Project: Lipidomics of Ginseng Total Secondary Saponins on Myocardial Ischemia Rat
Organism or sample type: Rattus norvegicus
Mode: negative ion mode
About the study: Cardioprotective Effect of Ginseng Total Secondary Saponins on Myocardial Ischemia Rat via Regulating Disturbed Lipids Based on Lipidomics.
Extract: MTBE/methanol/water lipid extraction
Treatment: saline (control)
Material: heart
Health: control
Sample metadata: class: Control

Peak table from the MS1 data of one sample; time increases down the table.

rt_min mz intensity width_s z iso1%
3.33 740.493 9.9e3 5 - -
3.33 713.474 8.9e3 5 1 34
3.42 826.559 8.0e3 8 1 36
3.42 853.578 7.1e3 8 1 42
3.42 904.576 4.5e3 7 1 44
3.50 939.643 3.1e3 9 - -
3.53 966.662 2.4e3 7 - -
3.59 1062.758 2.3e3 5 - -
3.70 831.273 1.1e4 4 - -
3.71 537.123 1.1e4 5 - -
3.71 469.136 4.3e3 5 - -
3.71 486.126 4.2e3 5 - -
3.71 423.130 3.5e3 7 - -
3.71 724.506 1.7e3 32 - -
3.88 867.294 4.4e3 5 - -
3.97 826.558 1.4e3 9 - -
4.02 853.578 2.3e3 17 - -
4.32 826.559 3.0e3 8 - -
4.33 713.474 3.9e3 8 - -
4.35 853.578 1.3e3 7 - -
4.44 724.505 1.8e3 7 - -
5.03 724.506 2.0e3 15 - -
5.57 853.578 2.9e3 36 - -
5.66 740.493 3.2e3 22 1 44
5.81 827.562 1.5e3 11 - -
5.83 842.248 5.4e3 9 1 54
5.85 715.471 1.3e3 5 - -
5.86 949.672 2.7e3 13 - -
6.21 950.677 1.3e3 11 - -
6.36 766.195 3.2e3 31 - -
6.39 838.595 1.2e3 9 - -
6.50 950.675 2.2e3 5 - -
6.68 575.240 2.9e3 8 - -
6.72 759.362 3.9e3 7 - -
6.74 601.231 2.7e3 5 - -
6.76 734.168 2.7e3 14 - -
6.76 623.226 2.4e3 7 - -
6.78 819.234 3.7e3 7 - -
6.78 687.273 2.2e3 7 - -
6.79 601.229 3.4e3 14 - -
6.81 624.228 9.9e2 14 - -
6.83 669.262 2.0e3 4 - -
6.83 950.674 1.7e3 16 - -
6.83 662.254 1.1e3 5 - -
6.88 828.555 9.6e3 45 - -
6.88 939.644 5.8e3 23 - -
6.88 602.249 4.4e3 7 - -
6.88 727.335 3.4e3 7 - -
6.88 426.788 1.7e3 22 - -
6.88 601.426 9.0e2 14 - -
6.90 686.233 3.1e3 16 - -
6.90 760.216 2.8e3 20 - -
6.90 602.233 1.6e3 12 - -
6.90 601.338 1.3e3 9 - -
6.92 601.231 4.5e3 17 1 47
6.92 433.237 2.4e3 19 - -
6.92 601.295 2.2e3 10 - -
6.92 628.255 1.8e3 9 - -
6.92 601.186 1.5e3 14 - -
6.92 601.191 1.5e3 12 - -
6.92 601.123 1.3e3 14 - -
6.92 601.141 1.2e3 13 - -
6.92 601.147 9.4e2 14 - -
6.94 649.255 4.9e3 20 1 45
6.94 685.207 4.1e3 16 1 35
6.94 827.200 3.6e3 13 - -
6.94 626.258 2.5e3 12 - -
6.94 895.189 1.8e3 10 - -
6.94 941.640 1.7e3 12 - -
6.96 899.416 4.9e3 4 - -
6.96 681.196 1.9e3 14 - -
6.98 759.212 9.2e3 17 - -
6.98 627.251 5.5e3 14 - -
6.98 639.211 4.5e3 12 - -
6.98 753.195 3.3e3 8 - -
6.98 647.237 2.5e3 11 - -
6.98 600.993 1.1e3 12 3 158
6.99 715.471 1.1e4 47 - -
6.99 625.255 9.9e3 14 - -
6.99 654.303 6.8e3 4 - -
6.99 601.269 2.4e3 16 1 34
7.01 918.496 2.3e3 30 1 72
7.03 627.409 3.5e3 20 - -
7.03 602.247 3.3e3 10 - -
7.03 805.410 2.6e3 34 - -
7.03 708.215 2.0e3 17 - -
7.03 601.390 1.2e3 10 - -
7.03 601.330 1.2e3 11 - -
7.05 512.300 1.1e4 5 - -
7.05 716.475 4.5e3 48 - -
7.05 736.287 3.2e3 4 - -
7.07 759.361 3.4e3 4 - -
7.07 623.225 2.2e3 16 - -
7.07 838.595 2.1e3 34 - -
7.08 562.316 8.9e3 9 - -
7.08 904.576 4.9e3 28 - -
7.08 630.303 3.0e3 10 - -
7.10 609.221 4.7e3 13 - -
7.10 712.287 3.1e3 5 - -
7.12 601.245 9.3e3 8 1 25
7.12 522.263 3.9e3 8 - -
7.14 792.494 3.4e3 17 - -
7.16 606.303 5.3e3 4 - -
7.16 654.303 4.7e3 7 - -
7.16 539.319 4.6e3 5 - -
7.18 588.243 4.8e3 13 - -
7.18 849.565 2.4e3 12 - -
7.18 950.675 2.0e3 21 - -
7.19 618.318 6.2e3 5 - -
7.19 731.264 2.8e3 4 - -
7.21 474.263 2.0e3 9 - -
7.23 987.681 7.6e3 4 1 62
7.23 1100.767 4.3e3 5 - -
7.25 905.579 2.9e3 22 - -
7.27 823.252 4.1e3 7 - -
7.27 940.647 2.9e3 19 1 60
7.27 426.789 1.8e3 5 - -
7.29 520.269 8.3e3 5 - -
7.29 829.559 5.5e3 20 - -
7.29 712.288 3.7e3 7 1 34
7.29 636.255 3.6e3 5 - -
7.29 736.480 2.8e3 37 - -
7.29 687.294 1.5e3 8 - -
7.29 740.522 1.0e3 10 - -
7.30 590.251 6.4e3 5 - -
7.30 949.672 4.6e3 35 - -
7.34 566.251 7.7e3 5 - -
7.34 634.237 2.9e3 5 - -
7.36 606.303 8.9e3 7 1 22
7.36 791.491 6.2e3 30 - -
7.36 711.277 2.6e3 4 - -
7.38 627.271 5.3e3 11 1 23
7.38 526.316 5.2e3 4 - -
7.38 727.335 2.1e3 12 - -
7.38 674.290 1.8e3 7 - -
7.39 731.264 4.8e3 4 - -
7.41 966.663 8.0e3 44 1 56
7.41 677.248 2.8e3 4 - -
7.43 663.291 6.4e3 10 - -
7.43 855.584 5.9e3 22 - -
7.43 823.252 5.2e3 8 - -
7.45 637.337 5.2e3 4 - -
7.47 645.304 7.6e3 5 - -
7.47 520.268 5.1e3 6 - -
7.47 604.274 2.6e3 10 - -
7.50 700.305 1.2e4 4 - -
7.50 1138.622 7.5e3 4 - -
7.50 602.302 3.6e3 4 - -
7.52 1199.650 1.1e4 7 - -
7.52 581.320 9.9e3 5 - -
7.52 552.309 5.8e3 6 - -
7.52 1132.622 2.6e3 6 - -
7.57 605.319 5.9e3 5 - -
7.57 565.831 3.3e3 5 - -
7.57 524.204 1.5e3 5 - -
7.59 578.301 4.7e3 5 - -
7.61 533.805 5.7e3 3 - -
7.62 621.303 6.0e3 5 - -
7.64 572.298 7.1e3 7 - -
7.65 524.265 1.2e4 10 1 40
7.65 603.269 1.1e4 10 1 35
7.65 524.168 1.6e3 6 - -
7.67 500.781 9.2e3 5 - -
7.69 1002.519 5.5e3 9 - -
7.72 1026.605 9.6e3 5 - -
7.72 1032.557 9.0e3 6 - -
7.72 1050.604 8.7e3 4 1 49
7.72 521.804 5.2e3 14 2 59
7.72 724.505 3.9e3 12 - -
7.74 1111.596 1.1e4 12 - -
7.74 525.296 2.6e3 5 - -
7.77 1071.544 1.2e4 5 - -
7.77 1135.597 1.1e4 5 - -
7.77 1050.531 7.0e3 5 - -
7.77 524.781 4.1e3 5 - -
7.79 1093.625 1.0e4 4 - -
7.79 1112.600 6.7e3 9 - -
7.79 524.252 5.1e3 4 - -
7.80 854.579 1.2e4 11 - -
7.80 572.298 7.7e3 8 - -
7.84 1102.541 5.7e3 5 - -
7.84 837.589 3.0e3 8 - -
7.84 524.389 2.2e3 14 - -
7.85 982.520 1.2e4 5 1 67
7.85 966.660 5.5e3 6 - -
7.87 621.303 1.0e4 10 1 37
7.87 1083.568 9.5e3 5 1 66
7.88 1018.517 1.2e4 4 1 55
7.88 534.283 1.0e4 5 - -
7.88 636.251 7.0e3 6 - -
7.88 828.552 4.9e3 10 - -
7.90 594.280 1.1e4 4 - -
7.90 1038.582 8.9e3 4 - -
7.90 971.609 7.7e3 4 - -
7.92 480.308 9.3e3 6 - -
7.92 1078.541 9.2e3 7 1 58
7.92 1014.582 8.8e3 9 1 60
7.92 1021.538 7.5e3 8 - -
7.92 1064.597 4.9e3 6 - -
7.92 545.268 3.7e3 11 - -
7.92 539.258 3.3e3 6 - -
7.93 881.494 5.6e3 8 - -
7.93 570.282 2.9e3 11 - -
7.93 943.472 2.6e3 10 - -
7.93 943.443 2.6e3 8 - -
7.93 601.209 2.1e3 11 - -
7.95 1034.570 6.6e3 4 - -
7.95 989.490 5.8e3 10 1 92
7.95 483.754 5.1e3 6 - -
7.97 917.490 1.1e4 6 - -
7.97 773.441 8.7e3 5 - -
7.97 515.258 5.6e3 8 - -
7.97 993.601 4.4e3 10 - -
7.98 658.333 4.6e3 15 - -
7.98 1069.560 3.5e3 6 - -
7.98 944.483 2.3e3 11 - -
8.00 1003.686 8.3e3 7 - -
8.00 944.472 2.5e3 9 - -
8.01 918.493 4.5e3 7 - -
8.03 931.530 1.2e4 7 - -
8.03 1022.552 9.6e3 4 1 43
8.03 979.577 6.7e3 4 - -
8.03 583.225 4.6e3 7 - -
8.03 966.659 4.6e3 6 - -
8.05 661.274 1.0e4 17 - -
8.05 558.261 1.6e3 4 - -
8.06 1010.570 9.1e3 7 1 50
8.06 551.259 4.4e3 5 - -
8.08 642.340 7.9e3 6 - -
8.08 1125.755 5.7e3 14 - -
8.08 607.225 5.5e3 6 - -
8.08 471.245 4.5e3 8 - -
8.10 1034.571 1.2e4 4 1 41
8.10 995.610 1.0e4 7 - -
8.10 1053.614 9.5e3 3 1 41
8.10 1149.756 9.2e3 6 - -
8.10 557.320 8.9e3 8 - -
8.10 978.604 6.3e3 4 1 41
8.10 682.332 4.5e3 8 - -
8.10 828.568 2.6e3 36 - -
8.12 1004.620 1.1e4 6 1 57
8.12 1109.678 8.3e3 4 - -
8.12 522.283 6.7e3 8 - -
8.12 666.340 6.0e3 13 - -
8.12 670.288 4.7e3 5 - -
8.13 530.301 7.9e3 5 - -
8.13 624.291 5.1e3 5 - -
8.13 744.292 4.2e3 6 - -
8.13 1096.588 3.8e3 4 - -
8.13 934.557 3.4e3 5 - -
8.13 584.356 3.0e3 4 - -
8.13 598.288 2.7e3 9 - -
8.15 625.306 2.6e3 4 - -
8.17 1129.665 1.2e4 5 1 62
8.19 968.600 6.9e3 7 - -
8.19 556.317 6.4e3 6 - -
8.20 1015.598 8.3e3 4 1 72
8.20 997.626 7.2e3 12 - -
8.20 1024.645 5.4e3 5 - -
8.20 647.319 4.9e3 5 - -
8.20 962.574 4.5e3 3 - -
8.20 948.537 1.8e3 5 - -
8.22 642.340 1.0e4 6 - -
8.22 588.252 9.9e3 7 1 31
8.22 924.536 8.2e3 6 1 59
8.22 955.578 7.0e3 4 1 51
8.22 1001.559 7.0e3 4 - -
8.22 900.536 6.7e3 6 - -
8.22 1155.682 5.5e3 6 - -
8.22 566.309 4.8e3 7 1 48
8.22 716.473 4.6e3 33 - -
8.22 526.286 4.3e3 7 - -
8.22 566.421 3.9e3 5 - -
8.22 566.260 3.8e3 4 - -
8.22 610.352 3.2e3 7 - -
8.22 566.247 1.7e3 6 - -
8.22 567.229 9.0e2 10 - -
8.24 640.360 7.1e3 4 - -
8.24 995.534 5.2e3 4 - -
8.24 1024.568 2.8e3 11 - -
8.24 526.305 1.7e3 14 - -
8.25 953.560 6.1e3 6 - -
8.25 972.533 5.7e3 6 - -
8.25 587.238 4.0e3 24 - -
8.27 584.298 1.1e4 5 - -
8.27 565.254 9.4e3 6 1 36
8.27 976.568 4.8e3 5 - -
8.29 585.303 8.2e3 5 - -
8.29 524.278 6.0e3 11 - -
8.29 939.640 4.1e3 23 - -
8.31 666.058 8.4e3 9 - -
8.31 966.660 4.8e3 12 1 72
8.31 623.236 3.3e3 12 - -
8.31 603.270 2.0e3 13 - -
8.31 974.557 1.9e3 8 - -
8.33 552.309 6.9e3 4 - -
8.33 957.595 6.4e3 5 - -
8.33 988.589 6.0e3 4 - -
8.33 614.268 4.8e3 7 - -
8.33 888.536 4.6e3 5 1 74
8.33 409.236 3.1e3 7 - -
8.34 662.268 5.8e3 5 - -
8.34 791.489 5.7e3 17 1 41
8.34 1053.595 5.4e3 4 1 73
8.34 478.286 4.9e3 12 - -
8.34 570.280 4.7e3 5 - -
8.34 936.537 4.7e3 4 - -
8.34 904.574 3.6e3 15 - -
8.36 1030.636 1.1e4 8 1 54
8.36 930.584 8.1e3 9 1 31
8.38 583.335 1.0e4 6 1 36
8.38 1155.682 8.5e3 5 - -
8.38 684.349 8.3e3 5 - -
8.38 1137.710 5.3e3 4 1 62
8.38 650.306 3.4e3 9 - -
8.38 624.304 2.4e3 6 - -
8.40 473.267 9.8e3 6 - -
8.40 770.308 3.2e3 10 - -
8.42 833.494 5.9e3 9 - -
8.42 933.546 5.1e3 7 - -
8.43 897.524 7.6e3 5 - -
8.43 472.299 6.3e3 4 - -
8.43 876.537 2.5e3 6 - -
8.45 423.755 7.1e3 5 - -
8.45 937.478 6.5e3 4 - -
8.45 895.508 3.9e3 5 - -
8.45 1080.574 3.9e3 7 - -
8.45 871.510 2.3e3 6 - -
8.47 559.226 7.7e3 11 1 32
8.48 974.549 1.1e4 6 1 44
8.48 552.309 9.4e3 5 1 36
8.48 530.316 6.3e3 5 - -
8.48 529.306 5.9e3 5 - -
8.48 597.299 5.8e3 5 - -
8.48 424.249 5.5e3 4 - -
8.48 510.283 4.5e3 12 - -
8.48 992.521 4.4e3 9 - -
8.48 1067.629 4.1e3 7 - -
8.48 904.602 2.7e3 5 - -
8.48 926.555 2.4e3 5 - -
8.52 980.580 5.0e3 5 - -
8.52 1029.593 4.5e3 14 - -
8.52 660.349 3.9e3 4 - -
8.52 1080.556 1.9e3 7 - -
8.52 959.645 1.8e3 4 - -
8.54 614.267 9.4e3 8 - -
8.54 921.526 5.7e3 10 - -
8.54 682.255 3.4e3 8 - -
8.56 976.569 7.6e3 6 1 40
8.56 684.349 7.5e3 5 1 30
8.56 565.255 6.5e3 5 - -
8.56 870.526 2.1e3 5 - -
8.57 818.502 3.7e3 4 - -
8.57 548.380 3.6e3 10 - -
8.59 478.287 5.9e3 5 - -
8.59 435.252 2.4e3 4 - -
8.59 792.494 1.8e3 7 - -
8.59 914.554 1.6e3 7 - -
8.59 740.457 7.2e2 10 - -
8.61 1130.789 5.7e3 7 1 68
8.61 526.294 2.2e3 13 - -
8.61 589.334 2.0e3 16 - -
8.63 1079.610 7.9e3 3 - -
8.63 868.517 6.0e3 4 - -
8.63 732.271 5.8e3 7 - -
8.63 964.570 4.0e3 4 - -
8.63 535.304 3.2e3 7 - -
8.65 613.286 2.5e3 4 - -
8.67 622.333 1.0e4 7 - -
8.67 1037.659 6.2e3 4 - -
8.67 523.283 4.6e3 5 - -
8.67 736.480 1.9e3 30 - -
8.67 826.538 1.2e3 8 - -
8.68 1000.567 8.7e3 8 1 54
8.68 529.364 7.3e2 7 - -
8.70 958.616 8.6e3 4 1 56
8.70 996.632 7.8e3 5 - -
8.70 660.349 5.0e3 5 - -
8.70 1127.772 4.8e3 10 1 51
8.70 928.569 3.9e3 11 1 62
8.70 473.268 3.8e3 7 - -
8.70 580.362 3.8e3 4 - -
8.70 485.267 3.1e3 8 - -
8.70 574.396 2.4e3 5 - -
8.70 541.334 1.4e3 21 - -
8.70 602.231 1.3e3 10 - -
8.72 873.526 5.2e3 9 1 62
8.72 662.278 3.0e3 34 - -
8.72 601.216 1.3e3 7 - -
8.74 653.229 6.5e3 8 - -
8.74 989.511 5.4e3 5 - -
8.74 471.252 3.9e3 9 - -
8.74 534.244 3.1e3 3 - -
8.74 493.274 2.7e3 4 - -
8.76 938.550 4.4e3 4 - -
8.76 949.671 3.8e3 32 - -
8.76 721.216 3.3e3 10 - -
8.76 954.585 2.8e3 4 - -
8.76 603.270 2.1e3 19 - -
8.76 602.268 1.8e3 5 - -
